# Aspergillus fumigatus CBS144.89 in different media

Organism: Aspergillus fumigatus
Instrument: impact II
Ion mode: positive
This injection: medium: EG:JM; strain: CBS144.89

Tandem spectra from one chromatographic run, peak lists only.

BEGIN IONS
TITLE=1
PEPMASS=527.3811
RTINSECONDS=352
521.0898 17
429.1800 24
341.2433 23
324.2117 17
323.2311 29
310.1580 17
307.1664 17
292.1608 18
288.1223 19
276.1219 17
263.1083 16
257.1335 16
256.1303 54
245.0885 19
243.0739 19
233.9840 32
229.0951 19
213.1169 28
171.1445 100
170.1111 20
154.1164 33
146.0554 25
END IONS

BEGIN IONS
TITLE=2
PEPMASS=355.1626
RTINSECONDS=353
355.1630 10
353.3404 14
352.3381 41
337.2469 5
331.3221 7
330.3244 29
329.3213 100
313.3124 5
312.3136 36
311.3105 95
309.2951 7
259.2435 4
241.2313 9
227.2153 5
213.1989 5
208.0920 4
199.1809 3
185.1666 5
172.1279 4
171.1469 5
162.0863 13
127.0880 6
END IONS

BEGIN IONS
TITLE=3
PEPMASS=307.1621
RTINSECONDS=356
304.1292 25
304.0965 25
303.2793 17
290.2079 21
281.1612 19
261.0951 29
209.1046 14
199.8730 14
197.0191 14
192.8761 14
192.0174 15
188.1385 14
184.9077 15
181.8634 14
175.1138 17
172.0710 19
164.8669 14
162.0863 32
149.0943 15
145.0946 24
121.0811 17
120.0756 100
END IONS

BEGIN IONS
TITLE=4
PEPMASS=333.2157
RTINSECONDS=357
331.2170 12
295.1909 6
238.1103 5
232.9534 5
228.1358 5
224.1030 7
221.1319 17
220.1292 87
208.0927 6
200.9297 7
186.0875 6
184.1182 6
176.0377 5
175.1241 14
174.1223 100
171.1114 8
169.9969 9
168.8925 6
166.8959 8
144.0766 7
131.0795 6
130.0602 5
END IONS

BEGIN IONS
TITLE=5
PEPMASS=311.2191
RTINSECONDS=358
233.1873 22
197.1278 24
185.1279 20
183.1124 45
175.1062 22
173.1264 26
171.1120 63
169.0958 60
164.8674 24
161.1270 30
159.1106 60
157.0957 22
149.0905 19
147.1110 76
145.0955 100
143.0801 38
141.0643 20
135.0746 22
133.0953 65
131.0796 76
121.0952 24
119.0803 68
END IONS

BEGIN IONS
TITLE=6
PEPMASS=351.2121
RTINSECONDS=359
270.0735 5
257.0652 6
245.0774 12
244.0928 7
242.0780 6
227.0661 21
226.0823 7
215.0657 10
211.0709 4
209.0554 5
200.0298 9
199.0707 14
197.0552 10
194.0398 11
187.0707 8
181.0601 6
171.0753 8
169.0595 4
156.0320 8
155.0284 100
150.0494 8
147.0382 6
END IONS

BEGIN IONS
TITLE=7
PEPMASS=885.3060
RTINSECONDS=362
541.1609 5
527.0862 5
456.1531 10
455.1501 36
454.2404 5
454.1465 100
424.1376 6
423.1219 8
422.1203 23
401.0246 5
362.0946 4
338.0625 9
317.0840 5
316.0785 27
298.0703 6
266.0790 7
265.2533 4
261.0706 9
222.1434 5
216.0599 20
194.0388 4
120.0751 4
END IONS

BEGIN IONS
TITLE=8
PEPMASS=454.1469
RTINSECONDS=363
335.1458 31
334.1406 83
320.1627 59
320.1278 32
308.1003 29
297.1084 41
279.0829 31
267.0524 29
261.0689 61
252.1555 31
232.1069 100
231.1789 43
225.0982 32
222.1425 67
218.0227 48
216.0600 48
188.0671 43
180.0950 37
172.0703 32
169.9978 31
155.0806 38
131.9223 34
END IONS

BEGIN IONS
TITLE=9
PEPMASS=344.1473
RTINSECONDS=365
252.0866 23
250.1054 13
245.0789 17
227.0676 17
220.1079 78
208.0909 12
207.0873 42
204.9321 23
200.1600 11
198.1435 32
194.9366 14
188.0646 14
183.1342 11
176.9249 18
174.0491 13
172.1286 12
169.0581 10
155.1011 12
155.0285 100
154.1184 19
152.1366 11
130.0595 16
END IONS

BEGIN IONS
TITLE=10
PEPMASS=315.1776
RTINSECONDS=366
313.1909 35
312.3239 34
261.1815 37
257.2638 39
256.2610 34
256.1148 49
218.1129 33
216.1552 33
215.1502 95
199.1227 31
191.0672 31
181.0265 38
171.0758 62
170.0039 46
168.8927 42
155.1009 100
155.0284 81
153.0857 34
147.1114 58
143.0804 32
135.1107 31
123.0744 33
END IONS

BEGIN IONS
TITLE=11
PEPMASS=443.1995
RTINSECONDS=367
441.1341 8
440.2703 7
397.1955 11
320.1626 8
318.1453 8
308.1627 6
303.0511 7
299.0325 6
268.0964 31
257.0982 7
254.0915 9
252.0641 6
243.0704 6
242.0979 6
241.1034 16
240.1504 7
240.1013 100
226.0600 8
222.1412 9
215.0783 9
172.0726 6
163.0697 7
END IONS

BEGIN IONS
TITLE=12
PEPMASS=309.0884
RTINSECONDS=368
263.0785 69
251.0811 29
243.0711 24
236.0570 44
233.0878 58
227.0787 19
217.0930 100
215.0793 28
202.8690 21
175.1430 21
165.1224 23
157.0962 21
147.1112 26
146.0543 26
144.0379 42
139.0445 22
136.0709 29
135.0763 18
134.0546 21
133.0942 31
133.0577 18
121.0950 17
END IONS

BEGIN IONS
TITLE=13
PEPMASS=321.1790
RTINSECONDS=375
189.1227 3
167.0844 4
166.0813 29
156.0970 6
149.0533 3
131.0433 5
129.1045 6
128.1009 23
121.0789 10
120.0757 100
END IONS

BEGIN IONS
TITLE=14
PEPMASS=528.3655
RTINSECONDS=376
521.0966 13
509.2713 18
491.2601 13
387.1590 12
387.0034 18
368.9913 41
367.9840 13
342.2475 14
341.2407 47
324.2353 31
323.2324 42
316.0788 15
309.2139 11
305.2219 38
225.0403 12
215.1338 11
199.1762 17
185.1599 13
172.1453 13
171.1443 100
166.0815 12
154.1177 74
END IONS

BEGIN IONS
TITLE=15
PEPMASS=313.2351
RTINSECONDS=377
277.2172 13
270.1683 16
256.2620 13
237.8780 13
222.1053 16
196.0922 15
172.1264 17
172.0734 16
171.1129 19
166.8960 22
156.0324 17
155.0642 14
155.0290 100
154.1200 15
154.0811 27
149.0902 13
147.1115 16
136.0699 20
131.0790 18
129.9668 12
121.0232 13
119.0806 24
END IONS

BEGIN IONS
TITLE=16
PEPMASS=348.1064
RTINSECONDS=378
281.1247 15
263.0389 12
256.1291 17
242.0801 14
235.1146 15
234.1109 78
227.1967 19
218.9560 13
218.0886 13
200.0671 14
197.0571 12
194.0395 14
188.0690 16
186.1449 12
186.0848 18
183.0964 13
172.1265 15
169.0130 12
162.0841 16
156.0326 30
155.0290 100
139.1051 12
END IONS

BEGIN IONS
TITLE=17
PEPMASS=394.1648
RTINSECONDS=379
324.1327 18
311.1626 39
309.1732 16
309.1502 30
307.1295 14
297.2255 15
296.1349 28
288.1342 19
266.1137 16
227.1595 16
227.1242 22
226.1538 27
226.1192 36
214.0707 17
207.1449 18
205.0810 27
194.1090 27
186.0848 15
169.9968 16
167.0280 14
149.0179 100
142.0030 18
END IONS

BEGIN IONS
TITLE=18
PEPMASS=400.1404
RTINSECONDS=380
400.1358 31
398.2102 36
398.1684 30
382.1268 100
380.1945 40
351.1950 54
338.1369 66
329.1587 35
324.1313 45
311.1590 41
310.1572 73
273.1556 42
266.1662 35
250.1434 32
245.1605 42
234.1432 77
222.1090 31
212.1602 65
194.1107 49
184.0142 30
170.1124 38
169.9964 35
END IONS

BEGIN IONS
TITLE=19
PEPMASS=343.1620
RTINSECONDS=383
310.2740 21
266.0798 27
250.1088 48
240.2277 48
234.1435 29
230.0763 18
217.9542 21
204.9316 100
202.0799 19
200.0295 20
194.9357 73
188.1409 32
184.0737 18
176.9252 86
172.1288 22
155.1005 81
155.0792 19
154.1170 20
148.9285 29
145.0948 19
135.0723 29
121.0959 21
END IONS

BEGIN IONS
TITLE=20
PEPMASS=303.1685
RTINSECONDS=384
257.1215 12
226.8704 16
210.0754 23
204.9315 95
202.0820 13
200.8646 13
194.9356 98
188.0646 16
180.8651 13
178.0467 20
177.9461 18
176.9248 100
168.9203 12
168.0527 16
166.9415 16
158.9249 52
156.9292 13
148.9299 39
133.9347 22
132.9343 59
130.9194 34
113.0548 18
END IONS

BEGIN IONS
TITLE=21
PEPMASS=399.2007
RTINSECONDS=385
310.1422 42
283.1318 43
279.2134 30
256.0577 25
244.0904 35
233.1500 61
222.1073 100
215.1389 76
205.0819 47
197.1270 37
187.1431 60
177.0863 67
173.0914 52
165.0857 30
161.0919 28
159.0749 36
149.0908 53
145.0962 28
139.0697 69
135.0751 37
131.0801 32
121.0603 28
END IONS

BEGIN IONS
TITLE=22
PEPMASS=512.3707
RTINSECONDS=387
388.1659 3
387.1641 11
376.0949 4
342.2460 3
341.2425 12
325.2468 20
324.2306 3
323.2307 18
308.2203 5
305.2197 6
202.9525 4
172.1474 10
172.1289 4
171.1440 100
154.1174 44
END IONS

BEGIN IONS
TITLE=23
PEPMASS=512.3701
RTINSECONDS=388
457.2433 4
388.1650 4
387.1630 12
341.2416 12
326.2499 5
325.2463 23
323.2302 24
308.2196 4
306.2041 3
305.2203 8
215.9727 5
172.1479 9
172.1284 4
171.1441 100
155.1202 6
154.1175 46
END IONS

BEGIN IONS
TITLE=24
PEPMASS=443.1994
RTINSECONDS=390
421.3910 26
397.1950 21
363.0773 31
311.1642 17
308.2927 18
304.1457 17
296.9943 22
282.1434 17
277.1719 17
268.0960 63
262.0284 17
254.0954 19
242.0430 21
241.1048 18
240.1024 100
240.0792 21
227.0620 22
212.1214 17
212.0442 22
209.9682 16
198.0850 20
130.0598 17
END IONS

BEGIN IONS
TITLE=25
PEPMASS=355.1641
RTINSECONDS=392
352.2465 10
280.2597 4
229.0579 4
217.9619 4
211.1378 4
208.1636 4
198.0879 4
194.1126 5
189.9560 8
184.0725 6
182.1496 13
171.1450 5
166.0816 13
165.0878 5
163.0892 6
162.0861 33
161.0914 4
154.1170 17
148.0687 4
135.0752 7
121.0780 12
120.0756 100
END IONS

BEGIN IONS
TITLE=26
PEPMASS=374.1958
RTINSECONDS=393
320.1638 28
313.2030 5
295.1944 10
292.1684 12
277.1554 6
259.1408 7
233.1329 15
232.1298 100
215.1021 9
203.0850 6
202.0817 67
189.1224 13
188.0670 6
184.0718 21
176.1030 7
174.0866 6
173.0927 5
159.0761 8
145.0603 7
135.0743 8
117.0652 42
115.0482 5
END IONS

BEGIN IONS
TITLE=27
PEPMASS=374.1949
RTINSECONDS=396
371.1739 36
320.1629 39
313.1989 19
295.1923 25
274.0827 15
272.0703 30
270.0533 15
245.0869 25
233.1324 17
232.1297 99
224.0653 17
223.1186 47
214.1170 15
214.0811 16
203.0838 21
202.0819 100
191.1020 15
189.1192 18
184.0711 36
159.0755 22
155.1020 18
117.0638 46
END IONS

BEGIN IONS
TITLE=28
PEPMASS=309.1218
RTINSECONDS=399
263.1157 8
247.2032 6
245.1051 6
210.0724 5
205.0819 6
198.1241 6
188.0658 19
178.0557 6
170.0553 30
168.0763 8
166.8953 8
163.1068 8
160.0892 5
160.0705 5
159.0865 100
155.1010 4
146.0548 17
144.0394 14
143.0677 5
142.0611 8
132.0748 45
130.0591 38
END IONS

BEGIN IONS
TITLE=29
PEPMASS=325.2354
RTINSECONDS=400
296.1605 7
293.2080 9
279.0908 8
275.1980 8
245.8463 7
237.0627 8
235.1515 8
227.0780 21
226.1561 24
224.1397 7
210.0701 17
209.0665 60
198.1236 20
191.1629 9
181.0719 17
179.1576 18
178.1545 100
159.1104 7
154.1168 10
149.0909 9
146.0539 10
130.0594 8
END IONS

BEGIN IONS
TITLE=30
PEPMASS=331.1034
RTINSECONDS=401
272.8742 24
244.1149 23
244.0023 30
200.0768 96
185.1101 25
184.9089 30
177.1183 28
172.8553 29
171.1128 31
166.8970 100
161.1270 30
161.0907 27
158.1150 24
157.0975 25
155.1016 33
153.0853 25
146.0973 26
137.1271 32
135.1110 24
135.0728 28
133.0943 37
121.0946 25
END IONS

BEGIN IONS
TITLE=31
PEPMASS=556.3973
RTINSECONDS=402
475.2551 5
457.2465 6
405.1753 10
387.1647 23
370.2775 8
369.2743 41
355.2581 6
355.0663 8
353.2524 7
352.2480 16
351.2626 44
334.2353 8
333.2520 15
325.2448 6
309.1473 7
200.1802 12
199.1765 100
185.1604 8
182.1491 62
181.1659 5
171.1438 9
154.1182 7
END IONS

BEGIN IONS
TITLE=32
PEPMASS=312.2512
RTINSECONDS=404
291.0550 45
275.1951 63
254.9843 57
227.8805 50
205.1548 99
203.8915 51
187.1073 59
179.1001 63
175.1082 60
172.1262 46
167.0564 58
163.1059 55
159.1111 45
155.1017 76
154.1172 64
147.1127 70
147.0745 94
145.0969 77
140.0634 53
137.0900 56
133.0961 100
119.0798 63
END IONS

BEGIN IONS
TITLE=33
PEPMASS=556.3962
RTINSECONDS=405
431.2275 5
387.1631 12
369.2739 26
355.0704 6
352.2598 7
351.2633 37
341.2425 14
333.2531 13
325.2495 10
323.2312 29
309.1510 8
305.2205 5
210.1031 5
199.1766 13
197.0468 6
194.1113 6
187.1406 5
182.1487 13
172.1481 14
171.1443 100
155.1208 5
154.1172 31
END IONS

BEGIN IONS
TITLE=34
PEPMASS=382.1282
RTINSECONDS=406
334.2346 66
308.1993 37
295.1925 39
285.0746 39
277.2141 36
266.0766 38
265.1908 33
251.0697 32
210.1051 100
209.1267 35
205.0836 32
203.0732 31
198.1439 30
197.9365 31
190.1532 39
190.0806 59
177.1228 41
154.1181 39
154.0020 41
149.0894 32
146.0548 31
126.1218 33
END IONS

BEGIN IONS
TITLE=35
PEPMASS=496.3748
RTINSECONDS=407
398.1962 4
397.1936 22
325.2480 24
310.1606 4
309.1572 6
308.2231 7
307.2376 6
225.0408 3
172.1473 8
171.1442 100
154.1173 42
END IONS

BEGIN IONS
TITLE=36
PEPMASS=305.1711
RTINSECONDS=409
291.1894 20
224.1155 19
204.9323 61
203.8876 19
200.8640 21
194.9350 100
194.0970 22
191.1024 23
185.1284 22
184.8600 29
177.9908 65
176.9251 31
172.8565 44
166.9411 20
158.9241 27
149.0910 20
148.9839 19
148.9296 38
146.1002 23
132.9343 46
128.8659 19
113.0531 20
END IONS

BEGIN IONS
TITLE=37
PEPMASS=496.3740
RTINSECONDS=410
397.1930 40
355.1796 6
325.2480 32
309.1582 11
308.2222 7
307.2346 7
306.1718 6
305.1699 38
284.1438 7
283.1427 7
226.0455 6
212.1214 12
210.1062 7
197.1578 7
194.1104 7
172.1478 9
172.1294 7
171.1441 100
164.9171 13
155.1194 6
155.1017 11
154.1168 56
END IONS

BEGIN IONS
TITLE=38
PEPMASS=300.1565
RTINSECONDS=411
265.1779 30
257.2451 90
234.1531 29
233.1496 100
217.9520 50
215.1388 76
205.1547 39
204.9317 26
197.1283 28
194.9357 30
191.1019 37
187.1432 77
186.1442 29
177.0860 49
176.9249 26
165.0854 32
159.1119 53
145.0958 27
139.0708 33
137.0902 36
131.0806 24
125.0908 27
END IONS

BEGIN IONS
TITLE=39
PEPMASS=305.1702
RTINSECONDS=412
303.2802 42
228.8676 30
227.1973 30
218.0982 22
212.9456 28
207.8287 23
206.9260 23
204.9322 100
200.8612 30
194.9369 76
190.8687 37
184.8592 29
180.8634 25
176.9278 58
168.8622 36
166.9384 26
164.8686 38
147.1117 22
147.0750 23
146.0994 27
139.9861 40
132.9342 45
END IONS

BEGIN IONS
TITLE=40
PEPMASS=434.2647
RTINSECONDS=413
348.1148 25
310.1570 32
275.1736 89
262.0262 31
233.1729 28
226.0629 29
225.0417 28
224.1176 42
200.9793 25
198.0308 30
196.0848 24
188.0101 40
184.0137 55
182.0706 56
171.1448 30
170.1136 35
169.9978 100
162.0866 96
155.9815 25
154.1173 77
141.9530 63
137.1013 24
END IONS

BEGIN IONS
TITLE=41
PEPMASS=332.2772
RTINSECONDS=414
279.2284 10
262.2224 13
261.2184 13
251.2325 8
233.2229 12
220.1273 10
219.2063 9
187.1470 8
186.1446 100
183.1347 12
174.1270 12
169.1177 14
167.1367 18
155.1010 20
149.1278 15
149.0901 9
140.1390 39
139.1058 14
137.1268 10
137.0919 9
135.1113 12
121.0952 9
END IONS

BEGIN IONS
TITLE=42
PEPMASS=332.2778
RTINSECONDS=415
261.2184 86
243.2081 54
186.1438 100
185.1129 34
183.1328 35
177.1580 28
173.1285 27
169.1171 54
167.1381 59
161.1272 40
155.1013 53
151.1055 28
149.1267 35
149.0900 28
147.1108 44
140.1379 54
139.1057 30
137.0887 32
135.1113 46
131.0809 31
123.1106 52
121.0959 47
END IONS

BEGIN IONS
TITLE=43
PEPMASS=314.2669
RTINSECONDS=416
279.2321 46
236.0326 34
228.0914 36
219.1709 43
215.8087 41
212.1968 53
203.1410 36
197.0650 48
195.1341 33
189.9652 41
172.1271 54
171.1440 46
163.1433 35
155.1017 81
154.1177 64
142.1145 33
139.9863 40
133.9195 47
133.0966 100
131.9253 40
127.1068 34
121.0958 41
END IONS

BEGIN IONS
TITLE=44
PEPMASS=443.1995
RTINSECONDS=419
443.2003 37
426.1913 4
425.1898 10
399.2087 9
398.1996 11
397.1943 41
382.1844 5
299.1458 6
283.1425 6
278.1183 12
269.1008 4
268.0976 40
257.1610 4
242.0990 5
241.1051 17
240.1016 100
240.0782 3
226.0604 4
224.1068 7
198.0291 4
149.9345 5
142.0628 5
END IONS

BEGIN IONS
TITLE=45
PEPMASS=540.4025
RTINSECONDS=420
369.2758 14
367.2932 6
353.2768 27
351.2622 33
336.2521 25
333.2526 17
325.2469 25
323.2308 5
311.1634 6
310.1525 6
309.1505 9
294.2401 6
222.2638 5
199.1762 100
199.1402 10
183.1520 5
182.1493 65
172.1478 13
171.1444 66
170.1135 8
155.1216 8
154.1172 29
END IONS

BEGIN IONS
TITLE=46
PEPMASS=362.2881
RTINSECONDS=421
303.1681 33
259.1286 30
257.1633 49
247.2016 44
220.0928 56
203.0674 40
197.0463 36
194.1105 100
189.0519 39
185.0728 32
183.0981 34
171.1123 35
170.1124 54
165.0873 31
163.1429 47
160.1125 30
155.0661 31
149.0551 51
145.0961 46
140.1028 54
138.0853 35
131.0790 34
END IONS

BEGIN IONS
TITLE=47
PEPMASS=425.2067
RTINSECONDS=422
425.2099 26
423.2285 100
309.1519 17
308.2917 24
295.1946 16
254.1344 27
252.1204 20
241.1381 21
240.1350 96
239.1450 16
226.1404 60
200.0655 39
198.0873 33
196.0927 21
186.0714 27
184.0148 21
171.1440 30
163.0942 21
155.1001 22
154.1174 37
141.9525 20
131.9246 18
END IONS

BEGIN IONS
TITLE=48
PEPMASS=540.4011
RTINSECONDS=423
415.1997 6
374.1831 7
369.2756 8
353.2793 14
352.2508 10
351.2614 18
341.2432 8
333.2520 12
325.2484 13
323.2318 7
309.1494 8
308.2202 8
305.2212 5
277.2139 7
262.0277 6
199.1757 11
198.1213 7
182.1488 17
172.1474 7
171.1441 100
154.1174 37
153.1338 5
END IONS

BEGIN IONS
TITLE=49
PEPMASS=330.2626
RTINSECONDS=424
294.1107 39
279.2287 39
277.2139 39
261.2180 63
251.2341 49
243.2090 45
233.2226 41
203.1016 43
183.1338 45
177.1598 42
169.1171 76
167.1376 69
163.1428 38
155.1012 79
147.1118 60
145.0961 40
139.1066 63
135.1116 100
135.0744 55
131.0798 41
125.0899 51
121.0954 88
END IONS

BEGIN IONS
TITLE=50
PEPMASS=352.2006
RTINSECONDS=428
329.1834 21
295.2712 45
256.9267 28
254.1137 28
240.9141 30
238.9187 50
230.1140 70
227.1954 27
202.1186 29
199.1265 47
198.1240 100
197.1120 20
194.1109 51
182.1467 38
163.1065 29
160.1144 22
156.0958 20
155.1576 21
149.0183 48
147.1120 33
145.0953 26
130.0584 44
END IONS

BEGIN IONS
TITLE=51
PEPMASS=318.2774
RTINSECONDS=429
220.1737 18
219.1705 100
203.1388 16
END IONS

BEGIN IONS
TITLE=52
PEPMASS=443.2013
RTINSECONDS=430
443.2012 30
425.1867 10
399.1932 7
398.1971 7
397.1939 31
395.1655 7
394.1645 7
393.1628 8
381.1978 6
301.0632 7
293.1621 7
278.1183 6
268.0978 30
266.1287 12
263.1373 6
241.1050 12
240.1023 100
202.0829 7
198.0300 8
171.1443 7
149.9348 7
142.0619 9
END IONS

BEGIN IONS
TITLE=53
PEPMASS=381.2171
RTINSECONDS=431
379.2342 33
336.2518 23
333.2203 21
332.2186 84
324.1317 33
296.1942 23
279.9589 22
271.1206 46
271.0967 25
231.1191 25
226.1198 100
219.1710 80
210.1812 87
210.0887 25
208.1279 31
206.0766 28
205.0819 37
204.1353 25
202.0802 24
194.1113 53
190.0810 59
182.1488 52
END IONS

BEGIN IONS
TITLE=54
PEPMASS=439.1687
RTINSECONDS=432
439.1698 58
397.1925 25
397.1573 28
394.1664 29
393.1628 100
310.1568 24
301.0613 60
279.1095 63
254.0934 25
253.1313 38
250.1733 23
240.1025 76
240.0777 27
226.0612 34
224.1191 23
212.0458 32
198.0303 35
188.0091 31
184.0121 40
169.9975 75
155.9833 22
141.9535 70
END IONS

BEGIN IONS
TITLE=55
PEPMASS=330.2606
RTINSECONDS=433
251.2337 43
247.2011 62
219.1702 46
193.1541 73
186.1443 65
181.1545 39
179.1399 61
177.1582 52
169.0138 43
164.8677 41
163.1063 64
161.0913 61
155.1013 44
153.0860 51
149.0906 59
145.0968 94
135.1108 100
135.0741 80
133.0965 53
125.0906 43
121.0963 73
117.0646 44
END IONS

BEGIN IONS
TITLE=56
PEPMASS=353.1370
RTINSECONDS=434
353.1375 14
350.2286 15
339.2334 18
335.1252 7
330.3245 25
329.3217 100
312.3145 24
311.3104 86
309.2953 7
309.1458 6
307.1299 6
292.2248 6
291.1359 9
276.0421 4
241.2312 5
235.0917 4
231.2101 5
227.2150 6
191.1026 17
189.0865 16
171.1504 5
127.0881 5
END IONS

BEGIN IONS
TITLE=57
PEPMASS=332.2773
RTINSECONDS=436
277.2118 8
261.2178 14
251.2352 17
244.1170 9
233.2229 15
228.1997 18
227.1968 100
187.1446 7
186.1443 6
183.1327 7
181.1520 8
163.1435 7
163.1042 7
155.1020 18
149.1261 13
141.0854 13
135.1106 11
135.0752 6
132.0972 11
125.0900 10
121.0954 10
109.0966 7
END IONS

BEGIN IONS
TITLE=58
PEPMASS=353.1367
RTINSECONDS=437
339.2318 53
321.2217 94
293.2076 72
275.1995 50
246.1398 57
227.1960 45
215.0787 60
207.0985 62
206.1082 50
193.1167 58
189.9736 45
189.0873 100
186.1222 47
185.0578 53
176.1102 44
171.0767 45
169.0128 61
155.1015 50
145.0942 66
143.0461 63
127.1061 91
121.0958 50
END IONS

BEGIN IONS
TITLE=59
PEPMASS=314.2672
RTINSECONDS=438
261.2215 8
234.7628 9
219.1704 100
203.1742 7
203.1379 21
197.8630 7
196.0022 9
187.0701 12
175.1429 11
165.1203 11
161.1264 17
161.0896 12
155.1011 15
154.1529 9
151.1067 9
147.1109 10
145.0953 10
142.1174 8
135.0744 8
133.0957 17
131.0801 9
124.1063 9
END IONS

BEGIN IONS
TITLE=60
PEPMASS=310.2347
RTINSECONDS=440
307.0512 52
279.0559 71
275.1985 64
250.8992 50
248.0888 52
227.0659 44
213.0519 80
183.1685 47
179.1387 100
175.1431 56
175.1083 71
163.1055 46
162.8294 47
161.1272 64
154.1176 60
147.1122 48
141.0646 76
140.9824 60
131.0800 60
123.0756 45
121.0230 64
120.0744 47
END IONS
